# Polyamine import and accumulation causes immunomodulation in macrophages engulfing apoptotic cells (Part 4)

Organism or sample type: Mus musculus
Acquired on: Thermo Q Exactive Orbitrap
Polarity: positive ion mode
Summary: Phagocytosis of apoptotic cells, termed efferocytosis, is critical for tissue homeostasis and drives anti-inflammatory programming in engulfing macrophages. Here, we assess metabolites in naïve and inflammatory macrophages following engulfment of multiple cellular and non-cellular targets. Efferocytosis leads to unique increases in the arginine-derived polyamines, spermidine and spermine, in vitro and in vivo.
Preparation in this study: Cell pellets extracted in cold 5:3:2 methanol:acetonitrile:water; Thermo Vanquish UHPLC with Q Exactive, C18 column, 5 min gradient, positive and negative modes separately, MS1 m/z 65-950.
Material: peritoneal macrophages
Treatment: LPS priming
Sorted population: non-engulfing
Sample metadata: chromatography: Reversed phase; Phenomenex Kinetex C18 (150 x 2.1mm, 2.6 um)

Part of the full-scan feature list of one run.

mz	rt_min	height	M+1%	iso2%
219.174	2.49	1.9e4	-	-
136.076	2.49	1.9e4	-	-
74.097	2.49	1.1e6	-	-
124.083	2.49	5.1e4	-	-
537.164	2.50	3.3e4	-	-
760.581	2.50	2.7e4	-	-
644.492	2.50	3.9e4	-	-
688.518	2.50	3.9e4	43	-
113.067	2.51	4.3e4	-	-
99.052	2.51	2.5e4	-	-
99.059	2.51	1.9e4	-	-
71.061	2.52	1.2e6	-	-
100.060	2.52	1.4e5	-	-
81.043	2.52	5.2e4	-	-
502.291	2.52	1.8e5	32	-
600.467	2.52	8.3e4	33	-
556.441	2.52	8.1e4	35	-
536.164	2.52	6.1e4	-	-
259.205	2.52	3.9e4	-	-
263.236	2.53	1.9e4	-	-
280.263	2.54	5.4e5	20	-
512.414	2.54	7.4e4	26	-
92.035	2.54	4.3e4	-	-
468.388	2.54	7.1e4	25	-
424.362	2.56	8.9e4	28	-
336.325	2.56	3.8e4	-	-
119.060	2.56	3.0e4	-	-
380.336	2.56	7.4e4	28	-
242.247	2.56	6.0e4	-	-
530.286	2.56	4.5e4	27	-
319.283	2.56	2.5e4	-	-
213.982	2.56	2.3e4	-	-
184.108	2.56	1.9e4	-	-
336.310	2.57	7.8e4	-	-
364.341	2.57	2.8e4	-	-
790.620	2.57	2.4e4	-	-
422.346	2.59	2.2e4	-	-
352.320	2.59	8.4e4	24	-
397.377	2.59	2.9e4	-	-
814.685	2.59	2.5e4	-	-
101.071	2.60	1.4e6	-	-
72.045	2.60	6.7e5	-	-
146.071	2.60	1.9e4	-	-
124.082	2.60	4.5e4	-	-
538.162	2.60	2.2e4	-	-
105.043	2.61	2.5e5	-	-
124.082	2.61	4.7e4	-	-
113.067	2.62	5.7e4	-	-
92.035	2.62	3.9e4	-	-
74.097	2.62	8.6e5	-	-
144.982	2.63	5.5e5	3	-
268.263	2.63	2.2e5	13	-
100.060	2.63	5.9e4	-	-
528.307	2.63	4.0e4	-	-
811.666	2.63	2.3e4	-	-
705.580	2.64	2.1e4	-	-
84.064	2.65	9.2e5	-	-
74.097	2.66	8.8e5	-	-
582.206	2.66	5.2e4	42	29
559.130	2.66	2.0e4	-	-
554.175	2.66	2.9e5	52	30
371.100	2.66	5.8e4	30	-
537.148	2.66	2.3e4	-	-
519.138	2.66	1.9e4	-	-
269.099	2.67	6.3e4	20	-
110.522	2.67	1.9e4	-	-
92.035	2.68	3.5e4	-	-
112.018	2.69	2.1e4	-	-
76.040	2.69	1.2e6	2	-
163.098	2.69	9.0e5	-	-
113.067	2.69	4.2e4	-	-
526.430	2.69	2.1e4	-	-
450.378	2.70	5.7e5	28	4
191.092	2.70	5.2e4	-	-
132.055	2.70	2.9e4	-	-
478.409	2.71	7.6e4	26	-
433.351	2.71	4.9e4	28	-
111.020	2.71	4.2e4	-	-
223.988	2.71	1.2e5	-	-
811.601	2.71	3.1e4	-	-
482.404	2.71	2.3e4	-	-
124.082	2.72	2.8e4	-	-
72.069	2.73	9.5e5	-	-
163.097	2.73	6.5e5	-	-
74.097	2.75	8.2e5	-	-
71.061	2.76	1.1e6	-	-
124.083	2.76	5.1e4	-	-
95.061	2.79	5.3e5	-	-
256.263	2.79	1.6e5	14	-
124.083	2.79	5.3e4	-	-
99.059	2.79	2.0e4	-	-
101.071	2.79	1.4e6	-	-
100.060	2.79	1.2e5	-	-
85.061	2.79	2.0e4	-	-
496.338	2.80	4.4e4	-	-
563.550	2.81	6.5e4	44	-
336.325	2.81	3.5e4	-	-
70.569	2.81	2.2e4	-	-
247.241	2.81	2.0e4	-	-
265.252	2.82	6.0e4	-	-
768.586	2.82	2.1e4	-	-
369.351	2.82	2.0e4	-	-
71.061	2.82	1.4e6	-	-
100.076	2.82	8.3e4	-	-
131.533	2.83	4.1e4	-	-
132.055	2.83	2.5e4	-	-
76.040	2.84	6.5e5	-	-
136.062	2.84	4.2e4	-	-
130.533	2.84	2.5e4	-	-
125.082	2.85	2.8e5	-	-
628.498	2.87	2.1e4	-	-
308.294	2.87	1.9e4	-	-
74.097	2.88	8.1e5	-	-
72.045	2.88	4.1e5	-	-
226.180	2.88	5.4e4	-	-
124.082	2.88	5.2e4	-	-
140.076	2.88	4.6e4	-	-
354.335	2.88	2.8e4	-	-
124.083	2.88	7.0e4	-	-
140.077	2.88	5.2e4	-	-
584.472	2.88	3.3e4	-	-
431.383	2.88	2.7e4	-	-
310.309	2.88	2.6e4	-	-
136.075	2.88	1.9e4	-	-
540.446	2.90	3.5e4	-	-
71.061	2.91	1.2e6	-	-
95.061	2.91	5.8e5	-	-
117.066	2.91	5.8e5	-	-
82.053	2.91	1.3e5	-	-
140.077	2.91	5.4e4	-	-
86.037	2.91	4.2e4	-	-
85.037	2.91	3.9e4	-	-
83.082	2.91	3.3e4	-	-
109.023	2.91	1.9e4	-	-
113.067	2.92	4.5e4	-	-
110.522	2.92	2.3e4	-	-
125.082	2.93	2.4e5	-	-
452.393	2.93	4.1e4	-	-
496.419	2.93	3.1e4	-	-
228.195	2.93	8.3e4	18	-
270.278	2.93	7.1e4	-	-
244.190	2.93	3.7e4	-	-
85.043	2.93	3.2e4	-	-
408.367	2.93	3.2e4	-	-
131.118	2.93	2.8e4	-	-
224.011	2.93	2.0e4	-	-
364.341	2.94	2.5e4	-	-
209.153	2.94	1.9e4	-	-
195.122	2.95	9.8e4	-	-
124.082	2.95	6.3e4	-	-
195.087	2.95	4.1e4	-	-
133.076	2.95	2.2e4	-	-
141.053	2.95	1.8e4	-	-
450.378	2.96	3.8e4	-	-
119.061	2.96	3.8e4	-	-
132.055	2.96	3.6e4	-	-
159.066	2.96	3.6e4	-	-
455.333	2.96	2.6e4	-	-
118.065	2.96	2.4e4	-	-
160.087	2.96	2.3e4	-	-
146.071	2.96	2.3e4	-	-
272.258	2.96	2.3e4	-	-
99.059	2.97	2.0e4	-	-
117.066	2.97	7.2e5	-	-
95.061	2.97	6.8e5	-	-
100.060	2.97	1.6e5	-	-
81.043	2.97	6.8e4	-	-
113.067	2.97	4.7e4	-	-
72.045	2.98	6.8e5	-	-
82.053	2.98	1.4e5	-	-
101.108	2.98	2.3e4	-	-
550.466	2.98	1.0e5	23	-
505.408	2.98	7.7e4	25	-
527.391	2.98	3.9e4	-	-
145.985	2.98	2.1e4	-	-
522.435	2.99	1.2e6	31	6
530.323	2.99	3.3e4	-	-
73.064	2.99	3.0e4	-	-
170.096	3.00	9.9e5	-	-
122.071	3.00	9.2e5	-	-
112.051	3.00	6.3e5	-	-
140.076	3.00	6.1e4	-	-
139.050	3.00	4.1e4	-	-
155.129	3.00	2.8e4	-	-
182.985	3.00	8.8e4	-	-
83.064	3.01	3.6e5	-	-
114.079	3.02	2.1e4	-	-
126.079	3.03	3.7e4	-	-
82.049	3.03	5.4e5	-	-
296.294	3.04	3.2e4	-	-
384.346	3.04	2.9e4	-	-
170.096	3.04	9.5e5	-	-
274.273	3.04	2.4e5	18	-
113.067	3.04	5.5e4	-	-
110.072	3.05	4.0e5	-	-
153.113	3.05	7.8e4	-	-
114.103	3.05	3.0e4	-	-
167.129	3.05	2.9e4	-	-
94.066	3.05	2.5e4	-	-
207.087	3.05	2.1e4	-	-
